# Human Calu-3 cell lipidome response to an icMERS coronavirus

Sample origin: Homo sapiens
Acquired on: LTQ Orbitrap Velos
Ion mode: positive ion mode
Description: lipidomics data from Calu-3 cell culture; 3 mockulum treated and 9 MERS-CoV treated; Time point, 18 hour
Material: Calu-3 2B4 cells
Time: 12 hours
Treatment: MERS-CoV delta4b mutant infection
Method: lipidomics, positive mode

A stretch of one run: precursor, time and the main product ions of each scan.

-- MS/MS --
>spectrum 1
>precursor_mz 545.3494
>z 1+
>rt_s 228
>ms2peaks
338.0310	36.2
371.1939	34.6
375.9023	27.6
413.1169	47.8
415.3111	25.5
456.9983	29.9
461.3135	43.1
487.4524	100.0
489.2092	27.0
503.0847	24.4
527.2696	86.0
528.1073	39.5
535.6511	42.1
536.8790	76.2

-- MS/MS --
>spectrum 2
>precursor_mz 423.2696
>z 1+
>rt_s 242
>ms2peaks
159.0414	7.4
197.1030	6.5
239.1996	8.5
271.2207	10.6
289.2957	11.7
292.3263	6.5
295.1958	9.0
329.3929	15.3
347.2684	100.0
349.2573	10.2
363.3022	10.3
365.2864	45.3
387.2527	12.3
405.4317	51.7

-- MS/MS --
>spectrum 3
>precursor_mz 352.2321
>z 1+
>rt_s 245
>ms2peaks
95.1030	16.1
97.0670	12.5
99.0108	19.8
101.0143	11.7
111.0532	14.0
112.9159	51.1
122.9792	16.9
131.0242	11.5
179.0581	13.3
255.2526	29.9
278.2477	26.2
289.1287	100.0
334.2463	97.4
335.3094	21.3

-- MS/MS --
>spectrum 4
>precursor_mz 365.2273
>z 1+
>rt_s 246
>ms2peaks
174.1106	62.5
197.1063	13.7
263.1005	13.0
277.2014	17.3
286.0856	9.9
291.1826	11.4
293.1854	12.1
301.2635	10.1
307.1844	33.7
317.1921	12.2
320.3500	76.3
347.2131	100.0
348.2688	10.6
356.2038	27.2

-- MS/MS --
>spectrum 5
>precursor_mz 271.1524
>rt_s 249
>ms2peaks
113.0032	22.6
123.0751	9.6
137.0212	20.9
138.9792	31.1
156.0540	43.9
169.0808	13.3
170.9237	14.3
181.1745	13.6
183.0517	17.0
197.1096	100.0
211.1786	9.2
225.1513	69.3
253.1208	64.3
254.1786	18.6

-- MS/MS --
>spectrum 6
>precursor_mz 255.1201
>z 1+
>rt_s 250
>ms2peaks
122.9766	12.4
137.0164	9.9
140.0874	6.8
181.1451	19.1
195.1198	100.0
219.1742	4.0
237.1664	23.8

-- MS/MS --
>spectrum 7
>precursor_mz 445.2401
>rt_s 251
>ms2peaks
136.9031	11.2
181.0313	27.7
183.1175	9.7
195.0549	65.0
237.2023	11.7
239.1304	10.1
253.1165	60.4
255.1857	13.7
311.1870	27.3
313.1582	75.1
371.2300	100.0
385.3362	56.3
427.2727	11.6
429.0237	84.6

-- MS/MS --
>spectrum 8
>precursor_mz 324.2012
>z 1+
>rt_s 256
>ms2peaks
90.9461	43.1
94.0305	41.7
98.9209	44.2
100.1270	51.6
117.0118	44.7
118.8857	44.6
229.0420	52.0
267.1180	70.9
289.1805	100.0
306.2264	60.8

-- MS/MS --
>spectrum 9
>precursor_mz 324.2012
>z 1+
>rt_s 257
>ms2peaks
131.0083	7.2
181.1473	9.4
193.2306	10.9
237.1463	13.1
252.2389	9.5
261.2582	8.1
265.0701	27.8
266.1888	15.8
277.8461	8.6
279.1779	9.0
289.2206	24.8
306.2720	100.0
307.2020	55.8
308.2354	12.2

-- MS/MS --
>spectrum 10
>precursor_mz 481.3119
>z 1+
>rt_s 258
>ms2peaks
123.1358	4.9
157.0518	18.2
181.0416	4.6
215.0576	9.2
295.1835	7.6
369.3362	18.4
371.4597	5.1
387.3182	24.3
405.2432	86.4
421.2694	7.4
423.3672	45.3
463.2854	30.5
464.8286	10.9
472.9897	100.0

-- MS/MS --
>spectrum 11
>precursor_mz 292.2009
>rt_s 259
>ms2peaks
143.0435	6.4
145.1711	6.0
153.0509	4.2
170.0695	8.7
180.0484	4.4
209.0873	13.8
222.0876	4.4
228.9646	4.3
247.1822	9.7
257.1385	43.2
274.2545	51.6
275.1444	100.0
276.2905	7.0

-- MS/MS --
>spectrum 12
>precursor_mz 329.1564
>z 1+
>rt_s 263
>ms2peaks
122.9828	13.3
136.9408	27.1
181.0260	17.3
182.9875	19.7
195.0013	26.7
197.0355	40.0
211.0417	4.1
239.1696	4.0
251.0114	5.4
253.0312	13.7
255.0876	100.0
269.1469	15.8
311.1599	8.5

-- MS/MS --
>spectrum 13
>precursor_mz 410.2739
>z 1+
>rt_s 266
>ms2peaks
97.0375	27.5
99.0719	16.7
101.0195	15.9
115.0498	10.7
122.9880	29.9
138.9507	23.6
157.0300	16.2
295.1948	24.6
313.2542	12.7
329.1900	47.3
347.2964	62.8
353.3943	14.3
392.3980	100.0
393.3697	22.9

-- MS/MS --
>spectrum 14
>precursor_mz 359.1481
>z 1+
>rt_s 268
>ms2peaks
90.9525	25.7
96.9791	10.7
109.0097	4.9
126.8972	29.4
128.9570	6.2
144.9481	20.9
219.0724	6.4
231.0450	5.5
249.0305	35.4
251.0345	100.0
267.0319	47.6
270.2758	9.6
341.1029	42.6

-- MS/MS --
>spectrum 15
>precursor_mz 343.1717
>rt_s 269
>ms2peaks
122.9567	15.7
137.0442	12.4
181.1290	7.5
183.0920	5.4
195.1175	11.3
197.0747	8.1
211.2245	16.3
240.2628	4.5
243.2105	5.0
255.2446	100.0
269.2248	21.2
313.2095	4.6
325.2680	16.4
326.3001	8.3

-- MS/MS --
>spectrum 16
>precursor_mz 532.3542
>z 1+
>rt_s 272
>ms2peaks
375.1715	100.0
431.2336	86.4
487.2964	32.3
532.3535	5.2

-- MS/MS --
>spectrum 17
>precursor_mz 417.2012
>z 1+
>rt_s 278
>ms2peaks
195.2214	30.5
197.1561	55.4
211.1432	30.8
255.1768	43.2
269.2879	32.8
297.2418	45.3
308.3056	33.6
313.3337	40.7
329.2397	98.6
343.3062	39.0
359.3288	30.6
372.3887	40.4
399.3987	100.0
400.3466	23.1

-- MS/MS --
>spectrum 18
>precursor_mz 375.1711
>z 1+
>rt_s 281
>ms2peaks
263.0465	45.1
319.1089	100.0
375.1718	57.6

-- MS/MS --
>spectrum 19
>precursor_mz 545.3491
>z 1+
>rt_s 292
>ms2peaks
179.1318	26.3
237.1770	49.3
353.3418	90.7
357.2293	33.6
369.0995	36.3
425.3315	33.7
429.2183	58.9
471.4091	100.0
485.3109	26.7
488.1945	29.3
515.9056	33.3
527.3907	46.8
528.1230	49.0
537.2059	96.6

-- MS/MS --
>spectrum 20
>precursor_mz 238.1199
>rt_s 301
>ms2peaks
156.0472	100.0
180.0289	29.5
203.1207	15.0
220.0512	22.0
221.0800	31.3

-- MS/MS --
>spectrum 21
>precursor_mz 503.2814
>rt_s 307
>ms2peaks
181.0594	12.0
195.0064	49.5
197.1028	8.6
239.0719	17.8
253.1539	68.7
297.2127	10.6
311.1674	63.8
365.2770	11.9
369.1778	37.2
371.2657	33.0
383.2161	14.5
429.2383	100.0
443.2347	43.7
485.3705	11.3

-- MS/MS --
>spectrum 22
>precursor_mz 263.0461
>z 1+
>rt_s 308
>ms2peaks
139.0788	4.9
147.1185	6.7
149.1563	7.0
183.2247	6.8
205.1927	8.6
217.1437	8.7
219.2699	7.0
221.2562	11.5
227.2526	4.7
235.2552	13.7
245.1524	100.0
246.2343	6.4

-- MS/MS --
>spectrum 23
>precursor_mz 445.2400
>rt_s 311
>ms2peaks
181.0041	17.9
194.9737	28.6
197.1670	8.3
239.1100	9.5
253.1442	21.5
255.1524	21.6
313.1462	78.9
327.2676	11.4
329.2092	6.8
371.2177	80.1
385.2756	100.0
427.3074	16.3
428.3348	10.1
429.1033	63.0

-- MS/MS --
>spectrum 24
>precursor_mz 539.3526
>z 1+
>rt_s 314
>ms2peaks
123.0602	17.7
155.1278	6.9
181.0768	14.1
215.0641	70.9
273.2025	7.9
409.2115	8.0
411.4461	12.3
427.4636	12.3
445.2493	70.3
463.3574	100.0
481.2770	32.1
506.2086	10.8
521.3676	18.7
522.2673	29.5

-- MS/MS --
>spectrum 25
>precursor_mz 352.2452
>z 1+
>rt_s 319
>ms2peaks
109.0278	17.1
164.0372	14.3
178.9286	11.5
180.9688	27.3
184.0622	12.0
194.1406	17.7
216.9683	24.6
219.2262	13.6
238.1851	12.1
250.1309	12.7
305.2000	12.7
306.3200	11.7
334.3004	85.5
335.2583	100.0

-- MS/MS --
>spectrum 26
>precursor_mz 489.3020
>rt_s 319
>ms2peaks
320.1137	5.2
321.1158	5.8
338.8320	4.1
375.1719	10.2
376.1747	67.4
377.1779	100.0
429.2755	4.9
432.2357	10.5
433.2399	31.5
489.3022	9.8

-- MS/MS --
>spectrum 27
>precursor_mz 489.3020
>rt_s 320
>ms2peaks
376.2960	4.4
377.2991	10.4
432.3196	33.7
433.2792	100.0

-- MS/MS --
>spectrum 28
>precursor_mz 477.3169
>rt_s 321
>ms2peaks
164.9340	18.2
271.2177	37.5
341.3949	18.1
357.2301	27.5
365.2830	41.3
383.3405	26.1
401.3373	55.2
403.3236	30.3
417.3520	21.6
419.2661	35.1
420.2938	26.3
421.3177	63.3
459.4198	100.0
460.4285	25.3

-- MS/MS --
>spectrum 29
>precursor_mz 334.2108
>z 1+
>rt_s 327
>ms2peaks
128.9689	5.0
224.1115	4.8
240.1598	6.7
249.2353	5.0
250.2683	14.0
251.2022	6.6
260.2455	6.9
271.1119	11.0
287.2588	5.0
293.2791	7.0
299.1972	7.9
302.1534	4.7
316.2099	100.0
317.2855	21.9

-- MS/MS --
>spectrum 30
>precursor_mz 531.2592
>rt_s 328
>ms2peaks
163.1022	12.9
181.1446	15.8
339.2373	20.6
397.2453	18.5
411.4301	22.3
429.1161	17.1
443.3746	28.4
449.3399	13.7
457.4430	14.8
471.3695	26.6
504.9286	13.1
513.3755	69.5
514.3746	19.2
522.6094	100.0

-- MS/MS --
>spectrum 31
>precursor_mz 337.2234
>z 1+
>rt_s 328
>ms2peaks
292.2016	100.0

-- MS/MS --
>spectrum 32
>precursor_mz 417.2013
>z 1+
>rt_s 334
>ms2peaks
193.0477	18.4
214.1185	17.7
223.0375	17.7
235.1971	18.9
255.2524	12.9
263.1813	16.7
329.0800	22.8
332.2369	21.7
359.3423	37.7
372.3456	42.2
385.3921	16.0
399.3044	100.0
400.2266	39.6
408.2120	14.7

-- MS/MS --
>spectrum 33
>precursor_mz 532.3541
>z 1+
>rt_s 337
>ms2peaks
195.0025	5.7
375.1713	53.1
376.1746	99.7
431.2336	26.4
432.2370	100.0
487.2953	4.1
488.2998	41.9

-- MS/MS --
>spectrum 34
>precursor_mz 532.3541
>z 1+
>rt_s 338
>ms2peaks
431.3223	6.0
432.2321	24.2
487.3970	12.9
488.3216	100.0

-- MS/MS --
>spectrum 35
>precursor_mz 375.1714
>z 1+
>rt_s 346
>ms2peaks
263.0464	44.9
319.1088	100.0
375.1717	57.0

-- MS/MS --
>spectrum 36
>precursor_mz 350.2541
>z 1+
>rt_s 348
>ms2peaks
100.9927	5.1
209.1844	7.9
220.0771	19.5
224.0476	8.2
234.1551	5.4
262.2231	5.8
266.1521	12.4
292.1886	100.0
293.1145	5.3
296.0646	5.9
308.2654	11.2
315.2023	5.6
332.2597	34.7
333.1667	23.4

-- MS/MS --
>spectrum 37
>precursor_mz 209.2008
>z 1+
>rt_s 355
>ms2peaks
123.0546	44.3
133.0703	9.0
135.1392	5.7
149.0653	52.1
151.0860	13.8
163.1412	12.2
167.1214	5.4
173.1572	6.5
191.0883	100.0

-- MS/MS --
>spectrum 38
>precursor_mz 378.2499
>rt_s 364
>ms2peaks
277.1552	6.1
292.2017	36.1
332.2328	9.3
360.2275	100.0

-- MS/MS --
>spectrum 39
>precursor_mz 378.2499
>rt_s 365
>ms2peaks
292.1789	100.0
304.2692	7.0
360.2343	75.0
361.1768	32.0

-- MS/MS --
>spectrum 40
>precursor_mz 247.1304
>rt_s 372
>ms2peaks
123.0383	7.9
124.1000	13.6
125.0167	13.6
135.0160	8.9
149.0683	24.3
173.1744	10.9
187.1844	9.2
189.0729	24.1
191.1720	16.5
201.0914	40.8
203.1101	7.8
205.0659	28.6
219.1444	98.6
229.2001	100.0

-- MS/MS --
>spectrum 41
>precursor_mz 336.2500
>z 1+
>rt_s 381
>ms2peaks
252.1353	32.7
290.2576	4.4
291.2473	4.1
308.2540	19.3
318.2228	100.0
319.2457	5.1
336.2521	24.1

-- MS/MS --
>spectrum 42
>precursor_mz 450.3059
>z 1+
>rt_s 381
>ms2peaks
163.0151	8.1
260.1994	4.8
260.9926	28.5
261.9948	6.8
281.3358	4.1
292.2013	31.7
337.0235	65.8
338.0266	100.0
376.0220	4.6
377.2628	6.8
387.2519	5.3
393.0871	20.7
394.0895	95.7

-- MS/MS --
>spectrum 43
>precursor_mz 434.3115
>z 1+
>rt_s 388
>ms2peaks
292.2592	6.9
321.0187	4.2
323.0810	15.9
324.9976	5.4
332.3053	7.5
333.2909	90.3
371.2345	9.9
376.2920	100.0
378.3098	7.6
389.2864	44.8
392.3540	10.8
402.3727	4.3
416.2737	36.3
417.3364	4.9

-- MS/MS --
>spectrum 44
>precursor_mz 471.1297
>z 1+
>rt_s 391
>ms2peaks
195.0842	21.3
211.1646	16.3
279.3265	17.7
281.3013	27.7
339.2807	26.3
341.3236	16.1
353.3603	31.7
397.3598	26.0
411.3755	49.6
413.0149	12.8
426.2961	16.5
452.4018	12.9
453.3649	100.0
454.3784	44.9

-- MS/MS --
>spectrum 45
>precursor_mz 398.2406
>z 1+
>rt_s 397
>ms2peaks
296.1701	8.6
297.1616	100.0
313.1529	4.7
326.2642	6.7
338.3166	5.7
362.4028	4.6
380.2852	30.5
381.3586	9.0

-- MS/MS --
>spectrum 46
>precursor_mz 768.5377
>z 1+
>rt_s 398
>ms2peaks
292.2636	19.0
293.1652	58.0
376.3222	23.7
377.3857	19.5
392.2006	52.1
393.2511	100.0
398.3985	18.1
463.2622	15.8
465.2792	20.7
613.3384	14.7
670.6224	50.0
709.6003	15.3
724.2035	28.7
729.6685	13.8

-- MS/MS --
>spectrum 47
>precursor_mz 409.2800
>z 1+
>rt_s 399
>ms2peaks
292.2844	9.9
293.2655	23.4
333.3908	7.8
335.2906	5.4
349.3081	6.6
364.2743	11.9
391.3292	18.3
392.3430	100.0
409.2856	4.1

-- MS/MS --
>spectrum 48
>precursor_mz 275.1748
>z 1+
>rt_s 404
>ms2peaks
149.0563	13.5
153.0632	10.0
177.2157	9.6
187.1662	5.5
189.0818	7.5
199.1777	5.7
215.1611	23.7
217.1252	9.0
219.1052	100.0
229.2681	14.6
233.2524	15.8
247.2044	56.8
257.1896	88.2
258.3188	26.3

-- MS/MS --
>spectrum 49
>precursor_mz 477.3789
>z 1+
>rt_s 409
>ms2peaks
102.0290	100.0
271.2316	4.0
376.2562	46.9
377.3631	21.5
378.2812	23.3
420.3521	7.0
421.2835	31.5
442.4525	7.1
459.3608	8.1
460.3808	6.8

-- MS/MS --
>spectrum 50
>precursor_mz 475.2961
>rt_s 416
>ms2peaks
363.2332	15.2
376.3240	100.0
419.2867	96.4

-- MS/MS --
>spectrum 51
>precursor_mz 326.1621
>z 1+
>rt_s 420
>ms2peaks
154.1141	7.6
228.1962	6.4
230.1944	4.7
243.1713	18.2
251.0881	14.9
280.2192	10.2
281.2708	9.8
284.1996	4.1
290.3120	8.8
291.3092	10.9
298.1924	4.4
308.2589	100.0
309.2683	45.4

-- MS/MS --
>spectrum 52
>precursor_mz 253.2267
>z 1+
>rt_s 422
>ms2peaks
122.9972	6.6
139.0366	6.9
175.1399	9.1
177.0714	7.8
179.2272	5.6
193.0572	18.7
195.0850	7.5
207.2613	10.7
210.9700	8.8
217.1754	30.2
218.2190	12.8
225.2022	6.2
235.1056	100.0
236.1966	26.8

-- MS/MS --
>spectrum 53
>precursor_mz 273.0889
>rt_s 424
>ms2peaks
135.0800	0.8
149.0591	1.4
161.0958	0.9
189.1257	0.8
199.1107	1.1
213.1262	1.0
215.1060	2.8
227.1435	1.1
231.1377	1.5
245.1535	0.8
245.1887	1.6
255.1371	2.4
255.1738	2.4
273.0909	100.0

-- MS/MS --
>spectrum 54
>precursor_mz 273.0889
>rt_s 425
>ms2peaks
149.0628	15.2
151.1045	11.7
159.0925	8.4
163.1702	5.0
185.1043	8.5
187.1537	7.6
212.2411	7.2
213.1480	27.4
217.1416	10.0
227.2453	6.8
237.2705	12.7
245.2543	25.0
255.2355	100.0
256.2363	5.7

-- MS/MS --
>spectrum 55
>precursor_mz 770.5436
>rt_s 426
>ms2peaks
351.4189	10.0
464.5027	17.7
465.1117	11.5
466.4399	17.5
487.1014	14.1
513.4923	12.4
519.3939	15.1
529.3409	10.6
585.5219	9.8
674.1816	12.1
735.6007	13.2
753.0334	25.2
753.6606	10.0
770.5450	100.0

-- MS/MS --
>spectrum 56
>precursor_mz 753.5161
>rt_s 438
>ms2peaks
148.8580	4.4
342.7731	4.4
376.2594	61.8
377.2623	100.0
378.2652	54.2
502.4659	4.4
535.4394	4.7
554.1429	4.2
557.8699	4.0
674.5988	4.8

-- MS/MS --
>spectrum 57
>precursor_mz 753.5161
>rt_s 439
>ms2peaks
376.2451	61.9
377.2268	100.0
378.2740	63.8

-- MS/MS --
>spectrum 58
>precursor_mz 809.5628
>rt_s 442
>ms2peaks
207.9685	21.9
434.2886	100.0
497.0402	21.7
525.3434	19.3
548.4557	19.4
588.5474	18.9
603.7288	24.5
623.6793	18.0
625.2265	27.5
723.8254	43.2
755.4217	25.0
765.3171	17.9
791.8301	33.4
792.6605	20.7

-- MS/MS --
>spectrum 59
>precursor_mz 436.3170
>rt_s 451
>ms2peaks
90.9865	4.7
98.9856	5.2
105.1422	5.2
111.1369	5.0
121.0220	5.0
128.9534	6.6
207.1782	4.8
260.8256	4.9
349.0369	4.3
376.2601	22.5
377.2619	100.0
378.2645	10.0
436.3146	27.9

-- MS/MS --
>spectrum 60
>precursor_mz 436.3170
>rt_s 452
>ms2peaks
334.2221	4.3
376.3838	19.0
377.3385	100.0
378.4165	17.0
391.4213	6.5
418.4356	18.3
419.1522	23.2
